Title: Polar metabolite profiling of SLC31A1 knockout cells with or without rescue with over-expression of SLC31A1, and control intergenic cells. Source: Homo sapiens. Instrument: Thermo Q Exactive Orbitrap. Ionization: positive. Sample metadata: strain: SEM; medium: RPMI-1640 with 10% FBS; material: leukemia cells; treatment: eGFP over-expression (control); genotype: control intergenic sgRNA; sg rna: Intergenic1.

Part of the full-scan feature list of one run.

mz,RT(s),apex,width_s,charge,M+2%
144.078,226,3.1e5,24,-,-
491.960,226,2.4e5,16,-,-
454.925,226,1.9e5,24,-,-
174.149,226,1.8e5,64,-,-
99.058,226,1.7e5,11,-,-
82.048,226,1.6e5,10,-,-
482.405,226,1.5e5,6,-,-
154.044,226,1.5e5,56,-,-
140.107,227,5.6e5,22,-,-
836.915,227,5.2e5,24,1,-
143.087,227,3.0e5,14,-,-
100.052,227,2.7e5,11,-,-
248.076,227,2.0e5,11,-,-
123.074,227,1.8e5,19,-,-
481.048,229,1.6e6,11,-,-
129.066,229,8.4e5,19,-,-
169.072,229,2.9e5,27,-,-
99.052,229,2.3e5,11,-,-
541.044,229,2.1e5,14,-,-
385.048,231,3.3e5,38,-,-
135.066,231,2.8e5,48,-,-
115.039,231,2.1e5,21,-,-
268.118,231,1.9e5,37,-,-
242.113,231,1.7e5,54,-,-
114.055,231,1.6e5,54,-,-
142.086,231,1.5e5,40,-,-
168.065,232,1.4e6,17,-,-
150.055,232,1.1e6,17,-,-
381.021,232,5.2e5,25,-,-
143.075,232,2.7e5,19,-,-
143.086,232,2.5e5,16,-,-
595.957,232,1.8e5,29,-,-
158.075,232,1.8e5,16,-,-
331.147,234,1.0e6,21,-,-
523.956,234,3.5e5,35,-,-
553.044,234,2.8e5,17,-,-
132.065,234,2.4e5,56,-,-
310.130,234,1.7e5,48,-,-
229.104,235,2.0e6,40,1,-
103.086,235,1.5e6,6,-,-
87.092,235,6.6e5,8,-,-
478.953,235,4.0e5,46,-,-
186.076,235,3.7e5,41,-,-
475.013,235,3.6e5,29,-,-
445.952,235,3.3e5,56,-,-
172.206,235,2.4e5,19,-,-
100.112,235,2.2e5,32,-,-
179.081,235,2.1e5,19,-,-
289.136,235,2.1e5,32,-,-
355.112,235,2.0e5,44,-,-
254.175,235,1.8e5,43,-,-
150.076,237,2.1e6,30,1,-
481.048,237,1.8e6,8,-,-
229.082,237,2.6e5,30,-,-
243.131,237,1.7e5,16,-,-
115.050,239,7.2e5,16,-,-
85.040,239,5.2e5,44,-,-
445.946,239,4.0e5,59,-,-
174.098,239,2.6e5,30,-,-
625.076,239,2.0e5,25,-,-
102.128,239,1.9e5,52,-,-
477.950,240,2.3e6,43,-,-
448.976,240,1.2e6,57,-,-
157.097,240,1.2e6,37,-,-
103.050,240,1.0e6,16,-,-
225.069,240,8.6e5,14,-,-
215.102,240,7.8e5,41,-,-
479.945,240,4.5e5,37,-,-
217.119,240,2.7e5,6,-,-
232.119,240,2.6e5,13,-,-
153.077,240,1.9e5,25,-,-
200.103,240,1.7e5,27,-,-
445.936,240,1.6e5,41,-,-
474.009,242,1.8e6,33,-,-
158.190,242,1.2e6,22,1,-
309.126,242,8.4e5,59,-,-
234.133,242,8.2e5,68,-,-
410.941,242,7.6e5,56,1,-
191.067,242,5.8e5,24,-,-
268.104,242,4.9e5,22,-,-
208.097,242,2.7e5,49,-,-
476.005,242,2.2e5,29,-,-
229.191,242,1.9e5,30,-,-
241.150,242,1.8e5,25,-,-
202.071,242,1.7e5,22,-,-
218.082,242,1.6e5,29,-,-
217.082,243,4.7e5,22,-,-
257.113,243,2.6e5,25,-,-
160.042,243,1.8e5,54,-,-
284.197,243,1.6e5,25,-,-
85.076,245,2.6e6,6,-,-
481.048,245,2.3e6,5,-,-
284.070,245,3.8e5,13,-,-
197.128,245,3.7e5,25,-,-
189.123,245,2.6e5,107,-,-
226.074,245,2.4e5,32,-,-
213.087,245,2.4e5,49,-,-
154.050,245,2.3e5,21,-,-
182.190,245,1.7e5,29,-,-
446.020,245,1.6e5,24,-,-
